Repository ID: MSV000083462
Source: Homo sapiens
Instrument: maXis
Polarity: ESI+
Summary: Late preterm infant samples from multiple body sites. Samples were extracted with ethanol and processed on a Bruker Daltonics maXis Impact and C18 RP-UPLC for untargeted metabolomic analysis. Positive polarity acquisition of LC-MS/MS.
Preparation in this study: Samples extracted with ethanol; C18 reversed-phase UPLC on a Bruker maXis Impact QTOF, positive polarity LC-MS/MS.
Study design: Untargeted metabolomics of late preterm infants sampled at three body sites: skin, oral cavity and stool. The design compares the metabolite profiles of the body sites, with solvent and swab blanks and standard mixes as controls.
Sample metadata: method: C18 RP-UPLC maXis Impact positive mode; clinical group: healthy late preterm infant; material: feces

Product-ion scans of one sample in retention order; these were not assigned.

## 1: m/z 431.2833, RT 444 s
major [25-100%]: 431.2814, 429.3208, 429.2764, 428.7755, 428.2751, 149.0589
minor [0-25%]: 406.2668, 318.2083, 285.0671, 277.0911, 274.1792, 251.0835, 215.0250, 207.0559, 197.0128, 179.0040, 133.0877, 105.0331

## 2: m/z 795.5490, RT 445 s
major [25-100%]: 795.5500
minor [0-25%]: 133.0879

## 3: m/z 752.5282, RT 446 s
major [25-100%]: 752.5260, 751.5228
minor [0-25%]: 751.2840

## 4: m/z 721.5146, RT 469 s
major [25-100%]: 721.5103
minor [0-25%]: 365.1327, 338.1028, 337.1112

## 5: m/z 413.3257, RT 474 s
major [25-100%]: 413.3243
minor [0-25%]: 410.4801, 215.0245, 149.0596, 105.0353

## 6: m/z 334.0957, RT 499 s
major [25-100%]: 149.0601
minor [0-25%]: 215.0211, 197.0109, 150.0636, 105.0338

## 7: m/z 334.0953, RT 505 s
major [25-100%]: 149.0603, 105.0342
minor [0-25%]: 150.0632, 106.0378

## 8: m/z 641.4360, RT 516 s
major [25-100%]: 641.4363
minor [0-25%]: 338.1032, 337.1079, 325.2000

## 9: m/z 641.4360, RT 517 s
major [25-100%]: 641.4384
minor [0-25%]: 389.2471, 365.1347, 337.1012, 117.0936

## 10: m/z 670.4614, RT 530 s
major [25-100%]: 670.4588
minor [0-25%]: 365.1407, 338.1117, 337.1029

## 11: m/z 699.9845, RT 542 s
major [25-100%]: 699.9803
minor [0-25%]: 389.2558, 337.1058, 184.0738

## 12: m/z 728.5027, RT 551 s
major [25-100%]: 728.4998
minor [0-25%]: 447.3000, 337.0998
